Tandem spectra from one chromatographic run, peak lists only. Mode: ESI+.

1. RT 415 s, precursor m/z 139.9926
strong (>30%): 58.0672 116.9756
medium (5-30%): 57.9368 70.0674 83.0629
weak (<5%): 62.0324 72.0830 98.9649

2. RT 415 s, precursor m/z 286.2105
strong (>30%): 195.1443 269.1832
medium (5-30%): 57.0719 73.0671 107.0890 109.1046 111.0842 135.0847 137.1005 139.0798 149.1376 151.1530 167.1487 193.1656

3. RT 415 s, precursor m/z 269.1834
strong (>30%): 109.1047 195.1442
medium (5-30%): 57.0718 83.0882 95.0885 107.0887 111.0839 123.0842 135.0850 137.1007 139.0791 149.1378 167.1489 269.1831

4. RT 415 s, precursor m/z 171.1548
strong (>30%): 72.0467 89.0737 171.1546
medium (5-30%): 55.0562 83.0882
weak (<5%): 83.0927

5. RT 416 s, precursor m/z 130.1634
strong (>30%): 88.1148 130.1632
medium (5-30%): 57.0720 74.0987 78.0012 87.0068 113.9674
weak (<5%): 74.0260 84.0834

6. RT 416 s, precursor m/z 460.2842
strong (>30%): 119.0893
medium (5-30%): 107.0889 135.0849 415.2240
weak (<5%): 281.1459

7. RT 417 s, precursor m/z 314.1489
strong (>30%): 268.1051
medium (5-30%): 184.1177 212.1139 286.1164 296.3037

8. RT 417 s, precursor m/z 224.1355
strong (>30%): 93.0728 113.9673 165.0598 224.1350
medium (5-30%): 58.0672 72.9394 79.0567 91.0571 97.9719 119.0529 121.0686 131.9785 141.9632 159.9740

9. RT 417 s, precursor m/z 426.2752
strong (>30%): 285.2512
medium (5-30%): 57.0719 62.0622 69.0721 71.0878 85.1040 95.0885 254.2554 365.2202 408.2609
weak (<5%): 57.0356 81.0724 109.1046

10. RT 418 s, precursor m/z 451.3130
strong (>30%): 76.0238 81.0724 95.0886 116.0202 162.0270 179.0541
medium (5-30%): 67.0563 69.0721 93.0728 107.0888 109.1049 121.1050 123.1208 144.0158

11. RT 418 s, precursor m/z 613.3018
strong (>30%): 126.0260 337.2627 462.2801 480.2932 498.3042 516.3167
medium (5-30%): 81.0723 107.0887 133.1054 157.1064 208.0710 209.1386 227.1500 319.2516

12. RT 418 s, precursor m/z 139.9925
strong (>30%): 116.9756
medium (5-30%): 57.9369 58.0672 70.0673 83.0629 139.9922

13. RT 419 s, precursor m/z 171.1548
strong (>30%): 72.0467 89.0737 171.1546
medium (5-30%): 55.0563 83.0881

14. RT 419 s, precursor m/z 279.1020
strong (>30%): 149.0280 219.0637 279.1017
medium (5-30%): 108.0477 124.0907 173.0572 201.0526 204.0501
weak (<5%): 67.0564 81.0723 92.0524 95.0886 105.0729 156.0162

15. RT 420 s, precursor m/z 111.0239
strong (>30%): 88.0070 97.0125
medium (5-30%): 70.0674 79.0013 87.0068
weak (<5%): 93.0476

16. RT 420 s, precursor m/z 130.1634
strong (>30%): 87.0068 88.1148 130.1632
medium (5-30%): 57.0720 74.0987 78.0013 113.9672
weak (<5%): 74.0260 86.0090 96.0124

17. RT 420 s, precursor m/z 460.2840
strong (>30%): 119.0893
medium (5-30%): 69.0358 107.0889 135.0847 415.2251
weak (<5%): 91.0571 281.1478

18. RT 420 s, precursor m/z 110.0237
strong (>30%): 87.0068
medium (5-30%): 78.0012 86.5081 87.5081

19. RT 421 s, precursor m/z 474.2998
strong (>30%): 119.0892 133.1054
medium (5-30%): 69.0355 107.0889 109.1047 111.0475 121.1054 135.0849 149.0645 149.1008 283.9934 296.8764 311.1696 429.2424

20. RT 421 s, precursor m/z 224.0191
strong (>30%): 79.0567 93.0728 113.9673 165.0598
medium (5-30%): 58.0671 60.0829 72.9394 91.0572 97.9718 121.0686 131.9782 141.9633 155.9796 159.9742

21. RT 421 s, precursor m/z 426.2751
strong (>30%): 285.2513
medium (5-30%): 57.0719 62.0622 71.0878 81.0724 85.1039 95.0885 254.2558 365.2198 408.2634
weak (<5%): 57.0355 69.0721 109.1046 155.0154

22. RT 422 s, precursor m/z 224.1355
strong (>30%): 93.0729 113.9673 165.0599 224.1351
medium (5-30%): 58.0672 60.0829 72.9394 79.0567 91.0570 119.0529 121.0688 141.9632 155.9796 159.9745

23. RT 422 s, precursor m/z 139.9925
strong (>30%): 116.9757
medium (5-30%): 57.9369 58.0672 83.0630 139.9930
weak (<5%): 123.9239

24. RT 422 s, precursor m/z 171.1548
strong (>30%): 72.0467 89.0738 171.1545
medium (5-30%): 55.0563 83.0880

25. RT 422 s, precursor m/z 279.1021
strong (>30%): 149.0282 219.0638 279.1019
medium (5-30%): 81.0724 173.0572 201.0530
weak (<5%): 57.0719 67.0564 91.0571 95.0883 108.0478 109.1046 124.0906 204.0505

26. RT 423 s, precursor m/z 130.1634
strong (>30%): 87.0068 88.1148 130.1632
medium (5-30%): 57.0719 74.0260 74.0988 78.0011 113.9673
weak (<5%): 86.0092

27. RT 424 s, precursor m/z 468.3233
strong (>30%): 86.0992 104.1103 184.0791 468.3230
medium (5-30%): 60.0829 71.0752 125.0040 450.3108
weak (<5%): 57.0718 81.0726 98.9877

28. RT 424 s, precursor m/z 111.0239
strong (>30%): 88.0070 97.0126
medium (5-30%): 70.0673 79.0013
weak (<5%): 87.0068

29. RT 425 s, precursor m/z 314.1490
strong (>30%): 268.1051
medium (5-30%): 184.1175 212.1134 286.1166

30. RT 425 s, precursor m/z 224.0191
strong (>30%): 79.0567 93.0728 113.9673 121.0687 141.9631 159.9743 165.0598
medium (5-30%): 56.9443 58.0671 60.0829 91.0571 97.9720 119.0530 131.9785

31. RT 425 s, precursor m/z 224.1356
strong (>30%): 93.0729 113.9673 165.0600 224.1351
medium (5-30%): 58.0672 60.0829 72.9394 79.0567 91.0571 97.9718 119.0531 121.0686 141.9629 159.9742

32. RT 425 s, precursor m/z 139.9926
strong (>30%): 116.9756
medium (5-30%): 57.9369 58.0671 69.0721 83.0632
weak (<5%): 70.0672 105.1141

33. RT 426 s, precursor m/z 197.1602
strong (>30%): 57.0719 141.0954 197.1597
medium (5-30%): 83.0517 95.0887

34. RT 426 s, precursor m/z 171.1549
strong (>30%): 72.0467 89.0738 171.1546
medium (5-30%): 55.0563 83.0881

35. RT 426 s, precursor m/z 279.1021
strong (>30%): 149.0281 219.0637 279.1018
medium (5-30%): 67.0564 124.0908 201.0529 204.0499
weak (<5%): 57.0720 81.0723 91.0570 92.0522 95.0884 108.0479 173.0571

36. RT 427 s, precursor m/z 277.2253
strong (>30%): 67.0564 79.0567 81.0725 91.0571 93.0729 107.0890 121.1050 135.1208 277.2253
medium (5-30%): 55.0561 69.0721 95.0883 133.1055 149.1374

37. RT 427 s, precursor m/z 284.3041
strong (>30%): 284.3039
medium (5-30%): 55.0562 57.0719 67.0563 69.0721 81.0724 83.0881 95.0885 116.9756 149.0640 233.9073 261.9029 266.2931 267.2050

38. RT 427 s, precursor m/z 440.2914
strong (>30%): 299.2673
medium (5-30%): 57.0355 57.0719 69.0721 71.0878 81.0724 83.0881 85.1038 95.0885 109.1046
weak (<5%): 67.0564

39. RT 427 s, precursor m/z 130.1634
strong (>30%): 87.0068 88.1148 130.1632
medium (5-30%): 57.0720 74.0987 78.0012 96.0126 113.9673
weak (<5%): 74.0260

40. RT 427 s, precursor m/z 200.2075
strong (>30%): 200.2072
medium (5-30%): 57.0719 71.0513 88.0784 130.1631 144.1431
weak (<5%): 55.9364 70.0675 74.0986 75.1017 128.9547 131.9776 135.9506 146.9657

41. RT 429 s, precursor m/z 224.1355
strong (>30%): 93.0728 113.9673 159.9741 165.0599 224.1351
medium (5-30%): 56.9442 58.0672 72.9393 79.0568 91.0572 97.9719 121.0687 131.9785 141.9631

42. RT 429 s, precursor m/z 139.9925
strong (>30%): 57.9369 58.0672 116.9756
medium (5-30%): 69.0721 70.0675 83.0628
weak (<5%): 71.0541 98.0871

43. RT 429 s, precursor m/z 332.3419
strong (>30%): 58.0672 91.0571 332.3413
medium (5-30%): 139.1160 240.2761 259.1970
weak (<5%): 203.1340

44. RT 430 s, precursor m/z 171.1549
strong (>30%): 72.0467 89.0737 171.1546
medium (5-30%): 55.0562 83.0881

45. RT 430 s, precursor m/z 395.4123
strong (>30%): 58.0672 84.0834 123.1207 395.4116
medium (5-30%): 81.0724 256.2709 378.3843
weak (<5%): 57.0720 322.3193

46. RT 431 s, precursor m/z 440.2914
strong (>30%): 299.2674
medium (5-30%): 57.0356 57.0719 69.0722 71.0878 81.0724 85.1038 95.0886 109.1045
weak (<5%): 67.0563 83.0881

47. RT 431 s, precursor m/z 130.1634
strong (>30%): 87.0068 88.1148 130.1632
medium (5-30%): 57.0719 74.0988 78.0012 113.9672
weak (<5%): 74.0259 84.0833

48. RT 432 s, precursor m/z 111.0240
strong (>30%): 88.0070 97.0127
medium (5-30%): 70.0673
weak (<5%): 79.0013 89.0047 93.0473 100.0142

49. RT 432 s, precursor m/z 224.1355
strong (>30%): 93.0728 113.9673 159.9742 165.0599 224.1350
medium (5-30%): 58.0672 72.9393 79.0567 91.0571 97.9719 121.0686 141.9630 155.9793 200.9790

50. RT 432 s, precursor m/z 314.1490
strong (>30%): 268.1051
medium (5-30%): 184.1178 212.1136 286.1166

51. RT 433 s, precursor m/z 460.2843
strong (>30%): 119.0892
medium (5-30%): 69.0355 91.0575 107.0889 135.0847 216.0721 415.2237
weak (<5%): 83.0519 85.0312 93.0728 99.0851 320.7826 337.3123 347.7716

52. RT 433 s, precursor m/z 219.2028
strong (>30%): 55.0562 57.0719 89.0625 101.0991
medium (5-30%): 73.0671 83.0882 101.8759 107.0739 163.1383 203.1495

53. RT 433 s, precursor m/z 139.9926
strong (>30%): 58.0672 98.0744 116.9756
medium (5-30%): 57.9369 58.0308 83.0631 97.0789 122.0751 123.0959 139.9925
weak (<5%): 57.0468 70.0674

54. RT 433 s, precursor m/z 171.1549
strong (>30%): 72.0467 89.0737 171.1545
medium (5-30%): 55.0563 83.0882

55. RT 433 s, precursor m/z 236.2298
strong (>30%): 55.0563 57.0719 86.0992 89.0624 101.0994 145.1271 219.2024
medium (5-30%): 56.0515 76.8861 83.0884 87.1025 104.0738 107.0737 163.1381

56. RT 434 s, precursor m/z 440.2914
strong (>30%): 299.2673
medium (5-30%): 57.0355 57.0719 62.0622 69.0721 71.0878 81.0724 85.1039 95.0885 268.2719 379.2359 422.2791
weak (<5%): 83.0881 109.1047

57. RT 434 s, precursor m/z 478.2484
strong (>30%): 435.2044 478.2470
medium (5-30%): 81.0723 95.0888 165.0962 179.9872 417.1935
weak (<5%): 67.0564 93.0735 161.9767 189.1334 257.2492 417.2893

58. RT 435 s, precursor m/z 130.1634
strong (>30%): 87.0068 88.1149 130.1632
medium (5-30%): 57.0719 74.0988 78.0012 113.9673
weak (<5%): 74.0259 86.0091 96.0124

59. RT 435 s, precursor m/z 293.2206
strong (>30%): 219.1810
medium (5-30%): 57.0355 67.0564 79.0567 81.0723 91.0569 93.0728 95.0884 105.0733 107.0889 109.0681 119.0894 133.1054 275.2091

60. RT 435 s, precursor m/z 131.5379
strong (>30%): 86.0991 88.0070 97.0126
medium (5-30%): 79.0013 115.9678
weak (<5%): 116.9756

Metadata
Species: Mus musculus
Mass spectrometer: Q Exactive
Study: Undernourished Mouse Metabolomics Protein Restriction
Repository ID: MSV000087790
